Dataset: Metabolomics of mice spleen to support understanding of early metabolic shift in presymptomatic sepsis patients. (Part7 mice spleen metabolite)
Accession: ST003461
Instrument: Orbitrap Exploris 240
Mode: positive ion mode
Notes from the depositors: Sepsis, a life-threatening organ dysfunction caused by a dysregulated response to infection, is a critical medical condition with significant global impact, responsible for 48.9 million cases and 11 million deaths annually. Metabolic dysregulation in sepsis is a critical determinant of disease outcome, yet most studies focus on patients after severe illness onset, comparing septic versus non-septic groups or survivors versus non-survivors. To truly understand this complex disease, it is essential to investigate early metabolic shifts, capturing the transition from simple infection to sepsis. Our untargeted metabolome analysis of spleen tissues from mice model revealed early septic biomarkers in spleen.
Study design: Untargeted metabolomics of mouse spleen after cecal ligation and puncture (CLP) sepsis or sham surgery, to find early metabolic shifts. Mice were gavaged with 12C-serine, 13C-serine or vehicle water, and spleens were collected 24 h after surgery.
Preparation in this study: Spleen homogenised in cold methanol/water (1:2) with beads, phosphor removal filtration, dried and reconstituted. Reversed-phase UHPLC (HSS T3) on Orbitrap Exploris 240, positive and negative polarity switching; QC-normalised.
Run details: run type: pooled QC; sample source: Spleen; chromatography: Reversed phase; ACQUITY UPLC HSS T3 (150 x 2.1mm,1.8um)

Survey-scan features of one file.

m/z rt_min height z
258.145 5.06 1.3e6 1
307.044 5.06 1.1e6 1
540.848 5.06 1.0e6 2
310.176 5.06 9.6e5 1
369.013 5.06 4.9e5 -
460.288 5.06 4.3e5 -
138.043 5.06 4.2e5 -
153.066 5.06 4.2e5 -
416.287 5.06 4.0e5 -
388.256 5.06 3.8e5 -
319.709 5.07 2.6e6 2
217.118 5.07 1.5e6 -
587.351 5.07 1.2e6 2
412.249 5.07 1.1e6 2
417.246 5.07 9.0e5 1
638.411 5.07 5.5e5 -
359.193 5.07 4.5e5 -
478.270 5.07 3.6e5 2
427.266 5.08 2.8e6 2
201.123 5.08 2.6e6 1
274.176 5.08 1.8e6 1
345.225 5.08 1.7e6 -
391.719 5.08 8.3e5 -
272.694 5.08 6.4e5 -
307.122 5.08 5.8e5 -
391.903 5.08 5.0e5 3
544.382 5.08 4.9e5 -
492.334 5.08 4.0e5 2
501.267 5.08 3.6e5 -
603.767 5.08 2.9e5 -
603.967 5.08 2.8e5 -
314.091 5.09 1.7e6 2
402.271 5.09 1.6e6 1
630.998 5.09 1.5e6 3
437.772 5.09 1.1e6 2
223.118 5.09 8.0e5 1
627.175 5.09 6.1e5 -
333.156 5.09 5.4e5 -
199.144 5.09 4.5e5 -
245.100 5.09 3.6e5 -
421.722 5.09 3.1e5 2
269.113 5.10 1.4e6 -
359.265 5.10 1.2e6 1
303.166 5.10 8.2e5 -
529.273 5.10 4.2e5 -
374.240 5.10 4.0e5 -
446.236 5.10 3.9e5 -
454.242 5.10 3.9e5 -
239.648 5.10 3.5e5 -
306.081 5.12 1.9e6 1
488.235 5.12 1.3e6 1
326.182 5.12 1.1e6 -
331.234 5.12 9.2e5 -
418.231 5.12 5.6e5 -
435.740 5.12 5.1e5 -
276.138 5.12 5.0e5 -
322.055 5.12 4.4e5 -
600.305 5.12 3.2e5 -
332.182 5.13 2.1e6 1
361.245 5.13 1.7e6 1
596.268 5.13 6.0e5 -
271.075 5.13 5.2e5 -
331.198 5.13 4.6e5 -
556.236 5.13 4.3e5 -
442.277 5.13 3.0e5 -
484.954 5.14 2.0e6 3
225.121 5.14 1.2e6 -
405.271 5.14 8.3e5 -
617.974 5.14 6.8e5 -
726.927 5.14 6.8e5 2
207.080 5.14 6.3e5 -
546.806 5.14 6.1e5 2
772.466 5.14 5.5e5 -
618.174 5.14 5.4e5 -
772.215 5.14 5.1e5 2
401.215 5.14 4.4e5 -
87.100 5.14 4.1e5 -
340.719 5.14 4.0e5 -
364.873 5.14 3.8e5 3
771.965 5.14 3.2e5 1
601.828 5.14 2.8e5 -
303.064 5.14 2.8e5 -
387.271 5.15 2.6e6 1
151.096 5.15 2.5e6 1
488.972 5.15 1.6e6 3
444.779 5.15 1.1e6 2
268.127 5.15 1.0e6 -
89.060 5.15 9.0e5 -
507.979 5.15 8.8e5 3
732.954 5.15 8.4e5 2
239.103 5.15 7.5e5 -
147.076 5.15 6.3e5 -
229.118 5.15 5.8e5 -
617.773 5.15 4.5e5 -
342.166 5.15 4.5e5 -
618.376 5.15 3.2e5 -
286.176 5.15 3.1e5 -
344.674 5.15 3.1e5 -
528.800 5.15 3.0e5 2
173.078 5.15 2.9e5 -
